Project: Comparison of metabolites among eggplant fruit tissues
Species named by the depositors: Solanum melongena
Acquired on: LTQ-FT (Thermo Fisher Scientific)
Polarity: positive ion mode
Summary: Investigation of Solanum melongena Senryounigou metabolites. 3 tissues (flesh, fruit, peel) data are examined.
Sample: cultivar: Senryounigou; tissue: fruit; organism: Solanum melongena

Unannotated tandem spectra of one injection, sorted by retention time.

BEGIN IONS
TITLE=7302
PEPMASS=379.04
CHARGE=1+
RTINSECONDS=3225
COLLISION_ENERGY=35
309.98 100
310.98 14
312.03 28
END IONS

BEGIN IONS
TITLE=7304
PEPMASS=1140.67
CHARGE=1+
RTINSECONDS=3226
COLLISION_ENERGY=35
1081.63 100
1082.73 51
1083.67 20
1084.76 4
1121.71 36
1122.72 23
1123.73 8
END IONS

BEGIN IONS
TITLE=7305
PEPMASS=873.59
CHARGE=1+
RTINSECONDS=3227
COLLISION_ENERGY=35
533.37 55
534.36 22
535.39 4
592.55 24
593.39 100
594.35 39
595.36 7
END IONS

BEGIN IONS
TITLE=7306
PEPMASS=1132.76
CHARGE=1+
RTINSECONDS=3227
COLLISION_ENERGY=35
1043.68 5
1101.50 100
1102.40 3
END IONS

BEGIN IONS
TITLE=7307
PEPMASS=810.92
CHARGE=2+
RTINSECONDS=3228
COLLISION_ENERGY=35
665.79 14
666.47 12
680.09 58
681.53 8
722.56 19
736.59 100
737.59 22
787.88 9
788.54 8
793.59 8
1065.64 8
1164.60 32
1165.55 21
1221.67 14
END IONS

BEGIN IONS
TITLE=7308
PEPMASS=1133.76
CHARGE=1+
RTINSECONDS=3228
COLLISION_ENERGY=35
1043.30 3
1044.39 4
1101.53 100
1102.51 46
END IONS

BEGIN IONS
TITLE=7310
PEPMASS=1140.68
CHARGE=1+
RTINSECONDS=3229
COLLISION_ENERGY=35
1010.72 3
1053.58 4
1081.60 100
1082.68 54
1083.71 27
1084.71 9
1111.46 3
1121.67 36
1122.70 23
1123.65 7
END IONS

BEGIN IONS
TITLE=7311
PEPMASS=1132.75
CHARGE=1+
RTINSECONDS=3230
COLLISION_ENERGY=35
1043.64 4
1100.82 5
1101.44 100
1102.52 4
END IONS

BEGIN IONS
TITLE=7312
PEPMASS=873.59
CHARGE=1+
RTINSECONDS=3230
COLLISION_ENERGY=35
533.31 55
534.33 24
535.31 5
561.39 3
592.55 27
593.37 100
594.32 42
595.40 8
END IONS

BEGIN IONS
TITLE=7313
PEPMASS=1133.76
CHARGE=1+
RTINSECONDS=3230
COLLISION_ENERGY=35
1101.52 100
1102.49 46
END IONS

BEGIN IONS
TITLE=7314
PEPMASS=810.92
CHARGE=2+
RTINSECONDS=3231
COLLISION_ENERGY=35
666.09 24
680.16 62
681.07 14
722.72 23
727.99 13
736.63 100
737.52 16
788.10 17
793.51 11
1065.55 6
1164.58 21
1165.64 10
1221.70 12
1222.70 5
END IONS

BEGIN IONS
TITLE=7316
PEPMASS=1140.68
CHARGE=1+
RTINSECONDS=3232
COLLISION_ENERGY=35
1010.70 5
1053.64 4
1081.07 6
1081.72 100
1082.71 60
1083.69 21
1084.67 7
1111.66 4
1121.72 41
1122.71 21
1123.74 10
END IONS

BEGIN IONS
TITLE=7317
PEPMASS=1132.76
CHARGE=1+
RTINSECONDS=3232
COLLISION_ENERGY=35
665.30 5
1043.52 6
1101.45 100
END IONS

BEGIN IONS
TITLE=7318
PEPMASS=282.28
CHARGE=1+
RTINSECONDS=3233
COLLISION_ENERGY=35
109.17 6
128.17 6
135.11 10
142.14 5
149.16 10
151.23 5
163.21 9
177.28 8
184.32 5
191.31 7
247.31 86
248.29 18
265.26 100
266.30 18
END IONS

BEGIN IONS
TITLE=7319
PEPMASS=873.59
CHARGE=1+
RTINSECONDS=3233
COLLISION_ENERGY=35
533.36 54
534.36 24
535.36 6
592.34 16
593.38 100
594.38 36
595.38 8
END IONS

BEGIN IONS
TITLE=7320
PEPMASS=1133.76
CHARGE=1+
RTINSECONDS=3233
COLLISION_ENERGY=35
665.44 3
1043.38 4
1101.44 100
1102.52 57
END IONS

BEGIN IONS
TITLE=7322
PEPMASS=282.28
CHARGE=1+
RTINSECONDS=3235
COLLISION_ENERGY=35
95.15 5
109.08 7
128.05 7
135.23 8
149.07 10
163.13 6
177.18 7
191.25 5
212.29 5
226.26 5
247.30 88
248.30 16
265.22 100
266.25 19
END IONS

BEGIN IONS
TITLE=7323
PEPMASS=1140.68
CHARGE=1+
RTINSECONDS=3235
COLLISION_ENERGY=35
914.65 3
1010.48 4
1053.62 3
1081.64 100
1082.69 62
1083.67 25
1084.71 5
1111.63 3
1121.69 46
1122.66 17
1123.70 10
END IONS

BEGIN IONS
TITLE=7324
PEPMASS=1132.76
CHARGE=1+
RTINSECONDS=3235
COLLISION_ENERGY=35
1043.54 3
1083.78 4
1101.46 100
END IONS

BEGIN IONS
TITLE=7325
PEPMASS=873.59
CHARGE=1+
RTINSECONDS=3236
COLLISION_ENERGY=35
533.37 64
534.38 22
535.47 5
592.58 29
593.39 100
594.35 43
595.35 8
END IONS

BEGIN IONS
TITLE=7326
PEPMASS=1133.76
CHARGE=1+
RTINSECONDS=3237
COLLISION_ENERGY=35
1101.54 100
1102.53 51
END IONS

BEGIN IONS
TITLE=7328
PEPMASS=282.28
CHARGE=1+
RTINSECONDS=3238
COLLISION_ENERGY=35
109.00 5
121.24 5
135.14 8
142.27 5
149.23 9
163.12 8
170.21 5
177.28 8
191.23 5
212.34 6
247.29 90
248.34 15
265.22 100
266.26 17
END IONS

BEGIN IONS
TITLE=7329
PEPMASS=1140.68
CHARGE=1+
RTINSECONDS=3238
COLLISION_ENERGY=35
1010.53 7
1053.72 5
1054.71 3
1081.62 100
1082.65 53
1083.73 24
1084.70 4
1121.67 37
1122.71 19
1123.71 10
1124.76 3
END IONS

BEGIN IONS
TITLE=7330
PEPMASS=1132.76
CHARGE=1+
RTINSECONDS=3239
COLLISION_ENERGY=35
665.36 3
1043.52 5
1101.45 100
END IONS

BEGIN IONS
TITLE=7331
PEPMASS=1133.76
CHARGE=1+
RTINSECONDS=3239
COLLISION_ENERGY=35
1101.52 100
1102.52 52
END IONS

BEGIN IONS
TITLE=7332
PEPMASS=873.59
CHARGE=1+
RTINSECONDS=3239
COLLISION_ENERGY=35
533.33 55
534.35 22
535.33 5
592.47 22
593.40 100
594.33 38
595.41 7
END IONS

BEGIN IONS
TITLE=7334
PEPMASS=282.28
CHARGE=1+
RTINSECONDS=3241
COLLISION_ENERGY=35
95.09 6
109.16 6
135.21 6
149.14 10
163.27 7
177.28 6
184.23 5
191.20 5
198.29 5
212.24 5
247.26 83
248.31 16
265.27 100
266.28 21
END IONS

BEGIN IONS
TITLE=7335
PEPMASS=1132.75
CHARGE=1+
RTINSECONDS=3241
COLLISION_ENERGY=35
1043.46 4
1101.47 100
1102.51 5
END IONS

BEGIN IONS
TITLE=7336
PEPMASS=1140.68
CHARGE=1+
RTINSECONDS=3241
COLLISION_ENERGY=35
1010.64 4
1053.61 4
1081.66 100
1082.67 52
1083.69 19
1084.66 5
1121.66 35
1122.63 15
1123.69 10
END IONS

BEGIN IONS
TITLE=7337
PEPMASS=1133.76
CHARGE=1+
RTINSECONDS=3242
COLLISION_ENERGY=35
1101.41 100
1102.50 45
END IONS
